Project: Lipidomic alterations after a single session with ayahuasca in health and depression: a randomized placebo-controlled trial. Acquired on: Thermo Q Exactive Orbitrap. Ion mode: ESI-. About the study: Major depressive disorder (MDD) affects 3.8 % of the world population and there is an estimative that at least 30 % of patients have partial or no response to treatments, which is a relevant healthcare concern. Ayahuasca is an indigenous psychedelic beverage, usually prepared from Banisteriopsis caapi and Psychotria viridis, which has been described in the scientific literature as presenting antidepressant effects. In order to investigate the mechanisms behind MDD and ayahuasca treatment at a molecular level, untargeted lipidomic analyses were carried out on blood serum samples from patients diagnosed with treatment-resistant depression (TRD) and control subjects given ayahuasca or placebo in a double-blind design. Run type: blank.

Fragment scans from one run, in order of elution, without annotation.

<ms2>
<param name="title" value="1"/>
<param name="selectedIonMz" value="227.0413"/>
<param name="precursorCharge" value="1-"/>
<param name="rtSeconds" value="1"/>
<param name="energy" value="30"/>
<mass_to_charge>59.0138</mass_to_charge>
<height>999</height>
</ms2>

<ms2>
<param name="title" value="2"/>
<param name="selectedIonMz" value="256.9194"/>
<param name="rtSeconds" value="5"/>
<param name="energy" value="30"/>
<mass_to_charge>80.9168 82.9541 84.9512 255.2330</mass_to_charge>
<height>82 779 98 999</height>
</ms2>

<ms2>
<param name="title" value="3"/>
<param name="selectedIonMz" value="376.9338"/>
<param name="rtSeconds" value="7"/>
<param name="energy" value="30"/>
<mass_to_charge>59.0138 82.9542 96.9600 124.9914 208.9763 226.9869 227.9870 317.0371 318.0376</mass_to_charge>
<height>59 90 105 999 80 569 104 157 51</height>
</ms2>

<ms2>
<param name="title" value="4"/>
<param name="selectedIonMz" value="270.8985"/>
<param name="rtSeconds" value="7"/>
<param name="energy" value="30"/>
<mass_to_charge>59.0138 94.9808 96.9601 116.9284 210.9052 232.9247 252.9155 269.2125 269.2487</mass_to_charge>
<height>544 130 999 90 105 103 189 107 264</height>
</ms2>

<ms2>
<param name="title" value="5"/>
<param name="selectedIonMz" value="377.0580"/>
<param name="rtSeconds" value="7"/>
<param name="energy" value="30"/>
<mass_to_charge>59.0137 82.9542 96.9600 124.9914 208.9758 226.9868 227.9869 317.0370</mass_to_charge>
<height>41 90 92 999 48 483 88 120</height>
</ms2>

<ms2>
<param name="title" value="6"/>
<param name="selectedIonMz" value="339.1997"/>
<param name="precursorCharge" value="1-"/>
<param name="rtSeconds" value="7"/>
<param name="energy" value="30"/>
<mass_to_charge>59.0136 82.9542 84.9512 88.9880 91.9173 96.9600 124.9916 183.0116 339.1998</mass_to_charge>
<height>25 90 306 145 13 13 18 68 999</height>
</ms2>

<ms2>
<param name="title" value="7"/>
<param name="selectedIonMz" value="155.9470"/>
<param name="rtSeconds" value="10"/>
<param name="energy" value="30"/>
<mass_to_charge>59.0138 96.9600 155.9471</mass_to_charge>
<height>999 90 74</height>
</ms2>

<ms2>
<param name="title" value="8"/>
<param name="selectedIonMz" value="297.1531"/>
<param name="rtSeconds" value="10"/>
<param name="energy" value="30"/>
<mass_to_charge>59.0138 82.9542 96.9599 124.9913 239.0597 297.1530</mass_to_charge>
<height>999 53 55 455 93 519</height>
</ms2>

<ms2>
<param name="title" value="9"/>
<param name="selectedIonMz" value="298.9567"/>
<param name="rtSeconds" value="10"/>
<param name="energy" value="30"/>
<mass_to_charge>59.0138 124.9913 239.0594 297.1527</mass_to_charge>
<height>999 252 73 110</height>
</ms2>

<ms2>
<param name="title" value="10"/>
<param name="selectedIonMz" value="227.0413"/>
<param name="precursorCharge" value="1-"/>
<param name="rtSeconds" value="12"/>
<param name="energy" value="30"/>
<mass_to_charge>59.0138 167.0201</mass_to_charge>
<height>999 41</height>
</ms2>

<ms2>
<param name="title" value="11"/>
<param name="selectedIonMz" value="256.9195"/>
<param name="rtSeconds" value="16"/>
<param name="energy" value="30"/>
<mass_to_charge>80.9168 82.9542 84.9512 154.9474 172.9577 255.2330</mass_to_charge>
<height>75 882 115 75 55 999</height>
</ms2>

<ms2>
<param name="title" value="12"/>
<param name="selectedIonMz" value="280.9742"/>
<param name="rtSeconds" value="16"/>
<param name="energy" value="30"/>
<mass_to_charge>59.0136 61.9883 108.9965 146.9608 154.9471 187.9932 200.9453 214.8811 244.9974 279.2333</mass_to_charge>
<height>198 213 80 125 241 84 172 69 97 999</height>
</ms2>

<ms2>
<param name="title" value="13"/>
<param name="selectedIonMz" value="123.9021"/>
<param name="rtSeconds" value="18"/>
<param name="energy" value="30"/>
<mass_to_charge>96.9601 123.9020</mass_to_charge>
<height>999 170</height>
</ms2>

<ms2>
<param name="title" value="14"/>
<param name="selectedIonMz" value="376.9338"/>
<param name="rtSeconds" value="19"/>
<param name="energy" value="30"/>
<mass_to_charge>59.0138 61.9883 82.9542 96.9599 124.9914 208.9761 226.9868 227.9870 317.0369</mass_to_charge>
<height>64 42 214 100 999 70 676 110 174</height>
</ms2>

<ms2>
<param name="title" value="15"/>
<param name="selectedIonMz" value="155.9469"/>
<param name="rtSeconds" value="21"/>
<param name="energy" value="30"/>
<mass_to_charge>59.0138 96.9601 155.9468</mass_to_charge>
<height>999 53 85</height>
</ms2>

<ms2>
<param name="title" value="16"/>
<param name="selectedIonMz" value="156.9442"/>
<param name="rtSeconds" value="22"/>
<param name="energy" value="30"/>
<mass_to_charge>59.0138 60.0170 94.9807 96.9598 113.0607 154.9473 156.9433</mass_to_charge>
<height>999 53 40 53 45 699 142</height>
</ms2>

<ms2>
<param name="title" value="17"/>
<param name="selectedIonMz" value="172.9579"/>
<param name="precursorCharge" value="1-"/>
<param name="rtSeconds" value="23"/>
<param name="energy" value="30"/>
<mass_to_charge>154.9473 155.9468 172.9578</mass_to_charge>
<height>999 110 130</height>
</ms2>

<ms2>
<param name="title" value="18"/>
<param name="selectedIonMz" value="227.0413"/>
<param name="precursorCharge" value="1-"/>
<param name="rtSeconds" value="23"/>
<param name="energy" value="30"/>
<mass_to_charge>59.0138</mass_to_charge>
<height>999</height>
</ms2>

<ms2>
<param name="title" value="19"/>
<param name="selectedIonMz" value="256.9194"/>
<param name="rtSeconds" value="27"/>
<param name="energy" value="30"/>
<mass_to_charge>82.9541 84.9512 154.9473 172.9577 255.2329</mass_to_charge>
<height>608 102 162 120 999</height>
</ms2>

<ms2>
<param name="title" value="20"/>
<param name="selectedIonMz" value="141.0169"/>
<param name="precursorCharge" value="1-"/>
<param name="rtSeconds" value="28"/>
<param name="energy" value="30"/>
<mass_to_charge>59.0138</mass_to_charge>
<height>999</height>
</ms2>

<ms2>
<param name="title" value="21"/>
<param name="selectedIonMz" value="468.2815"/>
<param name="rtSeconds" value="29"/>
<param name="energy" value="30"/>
<mass_to_charge>59.0138 61.9883 274.8812 292.8915 370.8686 406.2881</mass_to_charge>
<height>393 999 109 214 603 55</height>
</ms2>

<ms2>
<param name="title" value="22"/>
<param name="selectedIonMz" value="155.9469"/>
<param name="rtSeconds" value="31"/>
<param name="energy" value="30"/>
<mass_to_charge>59.0138 155.9471</mass_to_charge>
<height>999 73</height>
</ms2>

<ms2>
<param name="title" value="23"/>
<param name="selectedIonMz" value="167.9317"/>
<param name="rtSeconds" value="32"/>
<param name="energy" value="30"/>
<mass_to_charge>61.9883 76.9700 82.9542 84.9512 94.9806 125.0971 132.8679 149.0094 150.0091 150.9888</mass_to_charge>
<height>795 561 999 105 255 269 139 564 76 276</height>
</ms2>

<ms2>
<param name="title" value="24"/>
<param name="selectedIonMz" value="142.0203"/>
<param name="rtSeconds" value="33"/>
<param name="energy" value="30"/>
<mass_to_charge>59.0138</mass_to_charge>
<height>999</height>
</ms2>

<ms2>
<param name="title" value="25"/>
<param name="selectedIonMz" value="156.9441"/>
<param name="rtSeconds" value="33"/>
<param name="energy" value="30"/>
<mass_to_charge>59.0138 60.0170 154.9473 156.9438</mass_to_charge>
<height>999 48 448 112</height>
</ms2>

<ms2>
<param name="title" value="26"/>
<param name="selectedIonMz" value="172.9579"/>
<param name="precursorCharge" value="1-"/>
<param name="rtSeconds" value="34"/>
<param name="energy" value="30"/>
<mass_to_charge>154.9473 155.9468 172.9578</mass_to_charge>
<height>999 112 137</height>
</ms2>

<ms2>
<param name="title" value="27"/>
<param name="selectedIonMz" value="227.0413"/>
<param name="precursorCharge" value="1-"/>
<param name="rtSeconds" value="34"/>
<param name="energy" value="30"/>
<mass_to_charge>59.0138</mass_to_charge>
<height>999</height>
</ms2>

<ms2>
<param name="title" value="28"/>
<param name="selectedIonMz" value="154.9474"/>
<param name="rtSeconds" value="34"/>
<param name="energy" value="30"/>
<mass_to_charge>59.0138 154.9473</mass_to_charge>
<height>999 612</height>
</ms2>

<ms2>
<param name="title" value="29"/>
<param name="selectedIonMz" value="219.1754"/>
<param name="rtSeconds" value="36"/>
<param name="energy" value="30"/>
<mass_to_charge>59.0138 60.0170 61.9881 154.9472 172.9580 174.9924 175.9959 178.9859 217.0030 219.1752</mass_to_charge>
<height>134 12 12 31 26 52 12 10 30 999</height>
</ms2>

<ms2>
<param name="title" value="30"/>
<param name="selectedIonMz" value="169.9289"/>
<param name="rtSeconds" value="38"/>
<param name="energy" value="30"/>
<mass_to_charge>61.9883 82.9541 84.9512 111.0814 125.0971 127.0768 127.1126 134.8656 150.9888 153.0918</mass_to_charge>
<height>999 749 725 40 196 41 48 65 54 47</height>
</ms2>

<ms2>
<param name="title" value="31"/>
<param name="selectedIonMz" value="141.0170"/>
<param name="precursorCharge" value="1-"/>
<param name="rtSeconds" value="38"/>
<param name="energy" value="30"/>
<mass_to_charge>59.0138</mass_to_charge>
<height>999</height>
</ms2>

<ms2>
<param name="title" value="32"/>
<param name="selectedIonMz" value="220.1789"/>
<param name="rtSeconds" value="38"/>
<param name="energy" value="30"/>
<mass_to_charge>59.0138 61.9882 123.9020 154.9475 172.9580 178.9852 220.1787</mass_to_charge>
<height>276 51 243 80 99 36 999</height>
</ms2>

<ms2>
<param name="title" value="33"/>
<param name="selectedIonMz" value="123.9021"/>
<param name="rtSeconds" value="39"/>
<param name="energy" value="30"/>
<mass_to_charge>59.0138 61.9883 96.9601 123.9020</mass_to_charge>
<height>90 137 999 399</height>
</ms2>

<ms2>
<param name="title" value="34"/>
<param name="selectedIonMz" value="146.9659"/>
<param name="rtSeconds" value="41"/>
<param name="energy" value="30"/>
<mass_to_charge>61.9883</mass_to_charge>
<height>999</height>
</ms2>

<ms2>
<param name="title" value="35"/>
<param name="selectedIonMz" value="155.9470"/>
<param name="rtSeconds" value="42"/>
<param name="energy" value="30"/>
<mass_to_charge>59.0138 155.9468</mass_to_charge>
<height>999 76</height>
</ms2>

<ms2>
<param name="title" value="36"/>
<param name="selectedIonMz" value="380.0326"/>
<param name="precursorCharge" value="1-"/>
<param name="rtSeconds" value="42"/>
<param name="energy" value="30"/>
<mass_to_charge>61.9883 217.0030</mass_to_charge>
<height>999 145</height>
</ms2>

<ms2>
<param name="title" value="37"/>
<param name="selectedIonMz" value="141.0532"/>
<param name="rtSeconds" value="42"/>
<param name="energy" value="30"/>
<mass_to_charge>59.0138</mass_to_charge>
<height>999</height>
</ms2>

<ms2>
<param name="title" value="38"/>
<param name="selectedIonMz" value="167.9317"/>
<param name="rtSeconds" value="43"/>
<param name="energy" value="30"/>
<mass_to_charge>61.9883 76.9700 82.9541 84.9511 94.9806 125.0970 149.0095 150.9887</mass_to_charge>
<height>719 181 999 112 74 81 155 85</height>
</ms2>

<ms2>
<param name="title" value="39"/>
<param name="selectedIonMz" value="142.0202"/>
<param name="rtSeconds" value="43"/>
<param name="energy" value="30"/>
<mass_to_charge>59.0138</mass_to_charge>
<height>999</height>
</ms2>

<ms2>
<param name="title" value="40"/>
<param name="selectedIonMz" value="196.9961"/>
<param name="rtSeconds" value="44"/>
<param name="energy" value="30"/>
<mass_to_charge>59.0138 86.0071 87.0034</mass_to_charge>
<height>77 176 999</height>
</ms2>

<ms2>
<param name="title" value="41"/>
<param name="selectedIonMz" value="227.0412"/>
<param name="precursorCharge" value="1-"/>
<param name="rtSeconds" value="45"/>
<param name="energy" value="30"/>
<mass_to_charge>59.0138 167.0201</mass_to_charge>
<height>999 42</height>
</ms2>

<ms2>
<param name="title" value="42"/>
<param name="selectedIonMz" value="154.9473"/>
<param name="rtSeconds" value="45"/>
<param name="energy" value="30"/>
<mass_to_charge>59.0138 96.9601 154.9473</mass_to_charge>
<height>999 275 497</height>
</ms2>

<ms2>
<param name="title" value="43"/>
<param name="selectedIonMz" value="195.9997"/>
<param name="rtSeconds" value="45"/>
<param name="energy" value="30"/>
<mass_to_charge>59.0138 86.0072 87.0034</mass_to_charge>
<height>66 212 999</height>
</ms2>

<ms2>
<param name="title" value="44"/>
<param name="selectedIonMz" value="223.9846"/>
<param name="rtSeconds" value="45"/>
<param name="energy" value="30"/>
<mass_to_charge>59.0138 61.9883 96.9601 139.0070 140.0105 141.0169</mass_to_charge>
<height>261 101 160 999 41 188</height>
</ms2>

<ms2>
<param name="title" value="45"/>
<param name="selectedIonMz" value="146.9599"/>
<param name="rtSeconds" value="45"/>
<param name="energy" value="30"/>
<mass_to_charge>61.9883</mass_to_charge>
<height>999</height>
</ms2>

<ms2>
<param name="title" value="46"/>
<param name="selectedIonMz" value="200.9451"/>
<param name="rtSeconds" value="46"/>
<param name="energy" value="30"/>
<mass_to_charge>59.0138 117.0195 118.9420 199.1703 200.9451</mass_to_charge>
<height>999 45 262 97 233</height>
</ms2>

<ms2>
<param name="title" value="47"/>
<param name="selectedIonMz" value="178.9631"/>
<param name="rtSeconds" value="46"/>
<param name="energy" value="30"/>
<mass_to_charge>96.9601 177.0919</mass_to_charge>
<height>999 46</height>
</ms2>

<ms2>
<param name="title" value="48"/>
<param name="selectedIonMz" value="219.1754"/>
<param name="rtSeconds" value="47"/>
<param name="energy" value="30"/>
<mass_to_charge>59.0138 96.9601 98.9556 133.9916 139.0071 154.9472 172.9575 174.9923 217.0028 219.1753</mass_to_charge>
<height>96 26 10 11 76 16 17 40 18 999</height>
</ms2>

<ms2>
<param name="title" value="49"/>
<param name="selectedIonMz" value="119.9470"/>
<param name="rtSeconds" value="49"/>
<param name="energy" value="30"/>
<mass_to_charge>59.0138 61.9883</mass_to_charge>
<height>165 999</height>
</ms2>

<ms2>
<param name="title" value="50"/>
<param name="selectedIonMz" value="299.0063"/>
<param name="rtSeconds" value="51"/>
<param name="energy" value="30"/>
<mass_to_charge>59.0138 174.9926 217.0029 239.0600 297.1536 297.2449</mass_to_charge>
<height>999 90 347 75 61 48</height>
</ms2>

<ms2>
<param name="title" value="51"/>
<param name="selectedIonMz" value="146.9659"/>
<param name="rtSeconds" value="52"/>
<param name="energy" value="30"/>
<mass_to_charge>61.9883</mass_to_charge>
<height>999</height>
</ms2>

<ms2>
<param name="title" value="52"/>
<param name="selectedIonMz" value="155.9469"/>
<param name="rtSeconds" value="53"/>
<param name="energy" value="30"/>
<mass_to_charge>59.0138 155.9471</mass_to_charge>
<height>999 57</height>
</ms2>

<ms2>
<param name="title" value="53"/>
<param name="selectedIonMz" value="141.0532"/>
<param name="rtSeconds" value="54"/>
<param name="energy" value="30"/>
<mass_to_charge>59.0138</mass_to_charge>
<height>999</height>
</ms2>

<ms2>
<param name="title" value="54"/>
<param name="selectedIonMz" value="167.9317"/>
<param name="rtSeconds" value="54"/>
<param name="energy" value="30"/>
<mass_to_charge>61.9883 76.9700 82.9542 84.9512 125.0971 149.0094 150.9888 167.9320</mass_to_charge>
<height>778 111 999 108 59 110 42 43</height>
</ms2>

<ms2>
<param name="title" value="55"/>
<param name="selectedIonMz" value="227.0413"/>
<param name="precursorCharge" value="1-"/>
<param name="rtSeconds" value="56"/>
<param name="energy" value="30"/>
<mass_to_charge>59.0138 167.0199</mass_to_charge>
<height>999 43</height>
</ms2>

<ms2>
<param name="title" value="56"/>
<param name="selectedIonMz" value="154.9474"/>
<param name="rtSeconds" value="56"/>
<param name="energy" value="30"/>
<mass_to_charge>59.0138 154.9473</mass_to_charge>
<height>999 542</height>
</ms2>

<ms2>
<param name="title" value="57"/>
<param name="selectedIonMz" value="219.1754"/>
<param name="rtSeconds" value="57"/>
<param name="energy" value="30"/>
<mass_to_charge>59.0138 60.0170 124.9425 154.9473 156.9437 172.9576 174.9922 175.9963 217.0026 219.1752</mass_to_charge>
<height>131 12 8 26 7 30 48 9 27 999</height>
</ms2>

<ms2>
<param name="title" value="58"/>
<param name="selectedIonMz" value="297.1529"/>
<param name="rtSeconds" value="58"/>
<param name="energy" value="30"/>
<mass_to_charge>59.0138 61.9883 82.9541 154.9474 174.9925 183.0120 215.0058 217.0029 239.0597 297.1530</mass_to_charge>
<height>690 103 28 85 92 67 49 403 51 999</height>
</ms2>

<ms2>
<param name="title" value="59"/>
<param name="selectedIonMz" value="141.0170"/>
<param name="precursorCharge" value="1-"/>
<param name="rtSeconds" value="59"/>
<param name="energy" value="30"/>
<mass_to_charge>59.0138</mass_to_charge>
<height>999</height>
</ms2>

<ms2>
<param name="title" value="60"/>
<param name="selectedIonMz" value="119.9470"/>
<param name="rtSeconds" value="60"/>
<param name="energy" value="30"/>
<mass_to_charge>59.0138 61.9883</mass_to_charge>
<height>186 999</height>
</ms2>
